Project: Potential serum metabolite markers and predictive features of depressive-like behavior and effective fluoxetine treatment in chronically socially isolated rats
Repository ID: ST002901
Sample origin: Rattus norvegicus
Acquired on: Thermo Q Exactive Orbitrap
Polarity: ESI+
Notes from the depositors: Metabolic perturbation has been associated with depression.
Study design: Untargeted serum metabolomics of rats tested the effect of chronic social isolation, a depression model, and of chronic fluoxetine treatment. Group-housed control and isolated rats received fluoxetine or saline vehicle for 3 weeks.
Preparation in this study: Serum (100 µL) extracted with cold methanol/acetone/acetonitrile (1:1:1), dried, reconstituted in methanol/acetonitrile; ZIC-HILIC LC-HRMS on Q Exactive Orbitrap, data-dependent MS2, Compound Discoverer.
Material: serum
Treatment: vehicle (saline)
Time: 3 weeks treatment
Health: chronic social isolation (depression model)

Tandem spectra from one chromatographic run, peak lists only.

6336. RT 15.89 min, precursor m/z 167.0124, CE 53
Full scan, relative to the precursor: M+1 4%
54.6344 (669), 61.6899 (760), 79.2617 (715), 84.9604 (999), 115.5424 (743), 123.1441 (965), 126.0192 (959), 154.6567 (948)

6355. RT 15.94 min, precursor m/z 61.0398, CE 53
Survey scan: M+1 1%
61.0401 (999), 61.0844 (21)

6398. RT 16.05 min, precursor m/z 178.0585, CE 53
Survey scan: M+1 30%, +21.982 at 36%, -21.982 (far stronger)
51.6465 (252), 62.8924 (313), 81.6968 (302), 90.2488 (293), 91.0546 (572), 92.7855 (292), 100.1692 (369), 101.7344 (366), 143.6116 (315), 178.0589 (999)

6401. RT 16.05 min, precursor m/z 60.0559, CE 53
60.0448 (169), 60.0561 (999), 60.0812 (235)

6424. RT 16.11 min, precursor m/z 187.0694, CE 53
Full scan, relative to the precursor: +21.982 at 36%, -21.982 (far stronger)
50.7472 (681), 53.4159 (568), 104.3403 (956), 187.0711 (999)

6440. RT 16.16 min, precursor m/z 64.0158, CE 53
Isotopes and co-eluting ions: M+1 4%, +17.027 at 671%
57.6410 (666), 58.4200 (684), 59.0538 (595), 64.0187 (999)

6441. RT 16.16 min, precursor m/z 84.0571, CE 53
56.0499 (999), 64.0174 (210)

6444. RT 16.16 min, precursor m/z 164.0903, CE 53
59.0537 (181), 59.0599 (61), 60.0570 (449), 73.0603 (62), 86.0491 (78), 87.0525 (192), 87.0570 (140), 87.0627 (78), 88.0602 (339), 88.0649 (486), 88.0711 (205), 89.0681 (766), 99.0525 (315), 99.0589 (134), 100.0248 (56), 100.0558 (340), 101.0681 (116), 102.0716 (130), 117.0760 (915), 117.0828 (436), 118.0356 (63), 118.0795 (999)

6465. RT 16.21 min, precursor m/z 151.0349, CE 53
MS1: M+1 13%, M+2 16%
56.0498 (583), 82.1047 (431), 83.0605 (999), 110.0714 (999)

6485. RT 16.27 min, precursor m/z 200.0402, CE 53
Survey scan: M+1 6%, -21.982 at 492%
58.3926 (298), 62.1158 (236), 82.2126 (272), 89.7481 (290), 90.9176 (292), 102.5180 (300), 115.3280 (269), 127.8412 (307), 196.6857 (361), 200.0413 (999)

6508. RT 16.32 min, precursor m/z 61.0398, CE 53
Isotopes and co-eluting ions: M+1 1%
52.9606 (9), 61.0401 (999)

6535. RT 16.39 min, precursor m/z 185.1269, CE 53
64.0505 (152), 75.0759 (999), 122.0849 (95), 185.1278 (115)

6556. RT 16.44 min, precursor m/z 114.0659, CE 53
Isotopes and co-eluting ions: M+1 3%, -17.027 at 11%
72.0810 (175), 114.0668 (999)

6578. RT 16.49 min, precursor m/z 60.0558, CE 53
60.0448 (213), 60.0561 (999), 60.0812 (280)

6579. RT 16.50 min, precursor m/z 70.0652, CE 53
68.0499 (15), 70.0654 (999)

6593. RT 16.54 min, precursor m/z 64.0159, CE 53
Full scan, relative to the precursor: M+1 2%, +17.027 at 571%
50.1919 (672), 57.0173 (778), 59.4375 (999), 60.1966 (785)

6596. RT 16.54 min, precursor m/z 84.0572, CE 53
56.0499 (999), 75.9772 (147)

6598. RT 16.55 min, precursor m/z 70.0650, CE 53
68.0497 (17), 70.0654 (999)

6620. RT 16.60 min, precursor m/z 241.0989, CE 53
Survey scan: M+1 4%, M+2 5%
116.0583 (138), 127.0126 (795), 128.0160 (999), 129.0663 (96), 241.0999 (342)

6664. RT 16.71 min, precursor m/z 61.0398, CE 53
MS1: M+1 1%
54.9769 (8), 61.0401 (999)

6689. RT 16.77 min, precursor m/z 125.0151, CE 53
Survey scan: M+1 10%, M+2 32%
69.0452 (211), 84.0447 (270), 84.0812 (210), 89.0387 (461), 96.0684 (396), 97.0763 (286), 125.0156 (999)

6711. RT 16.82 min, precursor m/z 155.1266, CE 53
60.0570 (184), 72.0713 (50), 90.0949 (999), 137.1043 (138)

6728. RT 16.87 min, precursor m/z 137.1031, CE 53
60.0571 (180), 90.0949 (999), 137.1036 (189)

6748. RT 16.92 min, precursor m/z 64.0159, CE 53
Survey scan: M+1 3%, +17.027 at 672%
64.0188 (999)

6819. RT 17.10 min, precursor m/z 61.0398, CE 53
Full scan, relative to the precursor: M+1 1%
61.0401 (999), 61.0844 (19)

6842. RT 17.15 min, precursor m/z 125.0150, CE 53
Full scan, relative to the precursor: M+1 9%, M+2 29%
84.0447 (336), 84.0809 (201), 89.0390 (341), 90.0465 (205), 95.0605 (205), 96.0684 (317), 97.0763 (378), 125.0157 (999)

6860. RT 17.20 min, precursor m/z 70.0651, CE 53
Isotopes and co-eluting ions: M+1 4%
68.0498 (20), 70.0654 (999)

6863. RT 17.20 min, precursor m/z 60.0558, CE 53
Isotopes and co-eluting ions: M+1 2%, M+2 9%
60.0448 (164), 60.0561 (999), 60.0812 (222)

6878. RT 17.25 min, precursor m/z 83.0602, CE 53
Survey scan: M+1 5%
78.3671 (205), 83.0606 (999)

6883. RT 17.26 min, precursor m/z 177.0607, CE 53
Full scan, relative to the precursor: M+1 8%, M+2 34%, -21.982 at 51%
60.7126 (382), 66.6510 (377), 73.1583 (409), 157.7084 (400), 177.0616 (999)

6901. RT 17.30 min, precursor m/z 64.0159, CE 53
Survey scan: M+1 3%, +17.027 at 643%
51.0097 (681), 56.2315 (672), 64.0187 (999)

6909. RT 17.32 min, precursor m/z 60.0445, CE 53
60.0448 (210), 60.0561 (999), 60.0812 (346)

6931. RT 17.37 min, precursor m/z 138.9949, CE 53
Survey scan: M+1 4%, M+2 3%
78.1017 (464), 92.1106 (999), 119.8709 (515)

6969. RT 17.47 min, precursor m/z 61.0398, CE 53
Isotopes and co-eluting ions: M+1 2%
61.0401 (999), 61.0844 (22)

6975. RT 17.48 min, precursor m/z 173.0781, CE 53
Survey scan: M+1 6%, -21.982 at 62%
68.8959 (174), 86.0965 (999), 90.0003 (173), 132.9478 (184)

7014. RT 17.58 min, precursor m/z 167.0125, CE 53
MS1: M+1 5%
50.2589 (474), 101.2260 (545), 126.0192 (999)

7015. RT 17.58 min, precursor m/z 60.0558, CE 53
60.0448 (156), 60.0561 (999), 60.0812 (186)

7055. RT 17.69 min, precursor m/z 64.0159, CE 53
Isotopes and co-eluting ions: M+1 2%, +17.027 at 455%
52.7866 (811), 56.0350 (769), 64.0186 (999)

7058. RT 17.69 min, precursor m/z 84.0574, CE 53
55.0546 (140), 56.0500 (999), 72.0382 (142)

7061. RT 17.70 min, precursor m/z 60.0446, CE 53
60.0448 (180), 60.0561 (999), 60.0812 (219)

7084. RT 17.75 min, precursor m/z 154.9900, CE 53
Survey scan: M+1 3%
72.9371 (791), 90.0947 (999), 111.0915 (881), 114.0915 (963)

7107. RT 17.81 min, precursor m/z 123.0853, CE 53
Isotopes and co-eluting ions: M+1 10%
52.4762 (360), 80.0498 (720), 96.0448 (999)

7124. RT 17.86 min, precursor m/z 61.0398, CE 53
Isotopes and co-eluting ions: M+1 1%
54.0477 (7), 61.0401 (999)

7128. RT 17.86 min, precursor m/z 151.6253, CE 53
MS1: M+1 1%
58.0656 (999), 59.0735 (611), 65.3244 (95), 70.6961 (99), 121.3455 (107), 123.6458 (124), 134.0600 (126)

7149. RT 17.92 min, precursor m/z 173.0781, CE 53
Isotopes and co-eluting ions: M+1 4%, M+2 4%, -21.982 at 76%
79.0332 (275), 86.0967 (999), 93.8947 (289), 132.1024 (328), 173.0789 (350)

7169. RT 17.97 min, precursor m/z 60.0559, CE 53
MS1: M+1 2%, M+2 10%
60.0449 (168), 60.0561 (999), 60.0813 (203)

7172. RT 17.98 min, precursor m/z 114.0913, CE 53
68.0496 (286), 114.0919 (999)

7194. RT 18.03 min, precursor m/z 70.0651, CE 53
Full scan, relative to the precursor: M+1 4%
56.6793 (25), 70.0654 (999)

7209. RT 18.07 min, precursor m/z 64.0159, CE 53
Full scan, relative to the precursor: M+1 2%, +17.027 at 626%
57.1162 (524), 62.0278 (544), 64.0187 (999)

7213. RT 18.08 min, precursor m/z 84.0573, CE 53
50.2718 (123), 50.7653 (115), 51.2876 (93), 56.0500 (999), 76.8680 (116)

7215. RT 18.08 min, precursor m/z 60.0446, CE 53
60.0449 (182), 60.0561 (999), 60.0812 (216)

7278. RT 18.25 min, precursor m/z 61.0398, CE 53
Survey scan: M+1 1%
56.9426 (8), 61.0401 (999)

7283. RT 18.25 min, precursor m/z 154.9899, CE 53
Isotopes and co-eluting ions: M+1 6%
50.7762 (436), 50.8377 (443), 51.1374 (490), 61.8584 (530), 72.9374 (999), 79.6506 (526), 114.0919 (764), 140.4166 (668)

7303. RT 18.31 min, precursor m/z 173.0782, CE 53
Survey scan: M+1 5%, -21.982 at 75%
52.2474 (330), 56.5097 (299), 62.8203 (332), 65.4003 (416), 67.7278 (303), 69.7040 (309), 77.3284 (316), 79.2796 (349), 84.5894 (293), 86.0966 (999), 92.2157 (333), 109.0453 (350), 111.7592 (349), 119.2621 (303), 121.6748 (335), 139.2733 (327), 152.2304 (370), 155.7773 (359), 173.0787 (628)

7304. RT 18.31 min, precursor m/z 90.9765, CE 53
51.7811 (482), 56.0482 (466), 64.5516 (464), 73.0845 (999), 88.7986 (537)

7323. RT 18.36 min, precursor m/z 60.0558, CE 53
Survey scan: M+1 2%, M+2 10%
60.0448 (154), 60.0561 (999), 60.0812 (218)

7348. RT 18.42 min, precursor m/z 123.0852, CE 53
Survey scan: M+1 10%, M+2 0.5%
77.0914 (348), 80.0498 (978), 91.9322 (403), 96.0445 (999)

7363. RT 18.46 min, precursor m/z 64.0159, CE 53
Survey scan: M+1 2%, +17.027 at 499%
58.9267 (822), 59.0161 (999), 59.8875 (875)

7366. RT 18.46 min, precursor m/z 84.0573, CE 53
56.0500 (999), 60.0853 (129)

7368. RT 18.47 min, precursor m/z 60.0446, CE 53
60.0449 (163), 60.0561 (999), 60.0812 (213)
